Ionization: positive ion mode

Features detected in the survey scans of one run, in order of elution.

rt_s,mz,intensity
1103,111.026,1.3e1
1105,202.025,9.1e0
1105,289.865,8.1e0
1105,100.509,6.1e0
1106,102.095,1.5e1
1106,184.998,1.3e1
1106,107.081,6.2e0
1106,182.984,3.3e1
1106,185.993,2.3e1
1106,131.978,1.1e1
1107,145.936,3.3e1
1107,146.940,1.7e1
1107,135.948,2.1e1
1107,276.899,1.1e1
1108,159.975,3.4e1
1108,193.924,1.1e1
1108,163.949,1.0e1
1108,129.969,6.1e0
1108,100.507,6.1e0
1109,186.962,2.4e1
1109,109.966,4.1e0
1109,128.956,3.7e1
1109,287.902,2.2e1
1109,111.976,1.8e1
1109,110.024,5.1e0
1109,266.910,3.0e0
1110,453.807,1.1e1
1110,305.916,1.0e1
1110,293.866,7.6e0
1111,263.878,1.6e1
1111,114.977,1.6e1
1111,140.969,1.1e1
1112,201.015,1.8e1
1112,126.980,7.6e0
1112,185.986,1.8e1
1112,291.864,8.1e0
1113,107.956,1.1e1
1113,425.810,4.1e0
1114,107.083,5.1e0
1114,111.981,1.1e1
1115,151.954,5.1e0
1115,184.000,4.1e0
1115,318.801,6.1e0
1116,143.968,3.6e1
1116,155.005,3.3e1
1116,103.966,3.3e0
1117,139.970,3.7e1
1117,186.966,2.4e1
1117,146.945,1.7e1
1117,259.906,7.1e0
1117,184.993,1.0e1
1117,149.953,7.7e0
1117,220.050,6.1e0
1117,131.938,5.1e0
1118,114.975,2.1e1
1118,193.927,1.2e1
1118,157.972,4.1e0
1119,241.897,1.6e1
1119,182.996,1.2e1
1119,140.960,8.2e0
1119,135.953,3.3e1
1120,111.976,1.1e1
1121,101.967,1.0e1
1122,128.958,3.2e1
1122,107.954,1.2e1
1124,102.093,1.3e1
1124,126.976,6.1e0
1125,143.964,4.4e1
1125,144.961,7.1e0
1125,130.975,3.1e1
1126,111.032,6.6e0
1126,156.973,6.1e0
1126,140.992,5.1e0
1127,186.971,2.4e1
1127,305.922,6.1e0
1127,107.076,5.1e0
1127,155.009,3.1e1
1127,128.956,2.9e1
1127,100.937,1.7e1
1127,107.956,1.3e1
1127,193.928,1.3e1
1127,149.953,8.1e0
1129,258.887,2.3e1
1129,408.807,1.6e1
1130,158.004,6.5e0
1130,177.989,4.9e0
1131,100.935,1.8e1
1131,263.880,1.6e1
1131,241.894,1.0e1
1131,114.975,9.1e0
1131,140.968,7.1e0
1132,137.974,5.1e0
1132,103.959,3.1e0
1133,111.973,7.1e0
1133,195.922,6.1e0
1133,106.995,4.1e0
1134,338.860,6.1e0
1135,160.992,1.4e1
1135,217.875,6.1e0
1135,195.931,5.1e0
